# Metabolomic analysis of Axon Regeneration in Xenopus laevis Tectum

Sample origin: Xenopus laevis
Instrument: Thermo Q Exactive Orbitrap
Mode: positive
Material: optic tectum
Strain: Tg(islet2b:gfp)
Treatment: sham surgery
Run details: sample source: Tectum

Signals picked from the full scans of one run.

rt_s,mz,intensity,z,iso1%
43,205.1908,8.0e4,-,-
43,117.1024,7.8e4,-,-
43,183.1490,7.8e4,-,-
43,82.0531,7.8e4,-,-
43,126.1277,7.8e4,-,-
43,242.2473,7.7e4,-,-
43,414.3358,7.6e4,-,-
43,128.1433,7.5e4,-,-
43,328.3201,7.3e4,-,-
43,158.9639,7.3e4,-,-
43,277.0772,7.3e4,-,-
43,169.1333,7.2e4,-,-
43,291.2156,7.2e4,-,-
43,181.1332,7.2e4,-,-
43,334.2863,7.0e4,-,-
43,226.9511,7.0e4,-,-
43,190.1070,6.9e4,-,-
43,703.3778,6.9e4,-,-
43,807.4039,6.8e4,-,-
43,289.1405,6.8e4,-,-
43,276.2683,6.8e4,-,-
43,504.3365,6.7e4,-,-
43,585.2867,6.7e4,-,-
43,210.1332,6.6e4,-,-
43,294.2789,6.5e4,-,-
43,106.9509,6.3e4,-,-
43,138.0661,6.2e4,-,-
43,479.0947,6.2e4,-,-
44,300.2010,9.0e5,1,14
44,664.4614,4.6e5,1,36
44,537.3385,2.0e5,1,31
44,786.4748,2.0e5,1,50
44,81.9883,1.1e5,-,-
44,299.3055,1.1e5,-,-
44,796.5400,9.6e4,-,-
44,729.4168,9.5e4,-,-
44,594.3750,9.5e4,1,43
44,830.5011,8.3e4,-,-
44,669.4167,8.2e4,-,-
45,476.3054,7.2e5,1,27
45,432.2369,5.3e5,-,-
45,520.3315,4.5e5,-,-
45,742.4486,3.3e5,1,38
45,564.3575,2.7e5,1,29
45,433.2827,2.0e5,-,-
45,608.3836,1.6e5,-,-
45,482.4040,1.6e5,1,22
45,438.3779,1.6e5,-,-
45,460.3102,1.4e5,-,-
45,525.2869,9.7e4,-,-
45,424.3622,8.6e4,-,-
45,566.5492,7.8e4,-,-
45,753.5173,7.5e4,-,-
45,736.5406,7.5e4,1,68
45,652.4099,7.0e4,-,-
49,198.0973,4.0e5,-,-
50,87.1003,5.4e5,-,-
50,100.1124,1.4e5,-,-
50,101.1077,1.3e5,-,-
50,212.1489,1.1e5,-,-
50,81.9884,9.3e4,-,-
50,193.1810,8.0e4,-,-
50,136.1119,7.2e4,-,-
50,69.0454,6.6e4,-,-
51,421.3163,9.5e5,1,22
51,393.2850,9.0e5,1,24
51,360.3616,7.7e5,1,29
51,118.1227,7.1e5,-,-
51,233.2008,6.1e5,1,12
51,144.9820,6.1e5,-,-
51,263.0884,6.0e5,1,16
51,460.2682,5.9e5,1,29
51,432.2371,5.6e5,1,31
51,318.2915,5.5e5,1,26
51,118.0864,4.3e5,-,-
51,346.3096,4.2e5,1,22
51,203.1751,4.2e5,-,-
51,353.1445,4.1e5,1,26
51,153.1384,4.0e5,-,-
51,95.0608,3.6e5,-,-
51,208.1176,3.5e5,-,-
51,340.3203,3.3e5,1,25
51,81.0453,3.2e5,-,-
51,132.1018,3.2e5,-,-
51,368.3515,3.2e5,1,27
51,299.1206,3.2e5,1,14
51,228.2682,3.1e5,1,20
51,119.1180,3.1e5,-,-
51,111.0918,3.0e5,-,-
51,318.2785,2.9e5,1,23
51,123.0791,2.8e5,-,-
51,132.0031,2.8e5,-,-
51,155.1443,2.8e5,-,-
51,90.9771,2.8e5,-,-
51,116.1071,2.6e5,-,-
51,296.2941,2.6e5,1,19
51,314.3046,2.6e5,1,24
51,708.5095,2.6e5,1,48
51,146.9801,2.6e5,-,-
51,326.3774,2.5e5,1,30
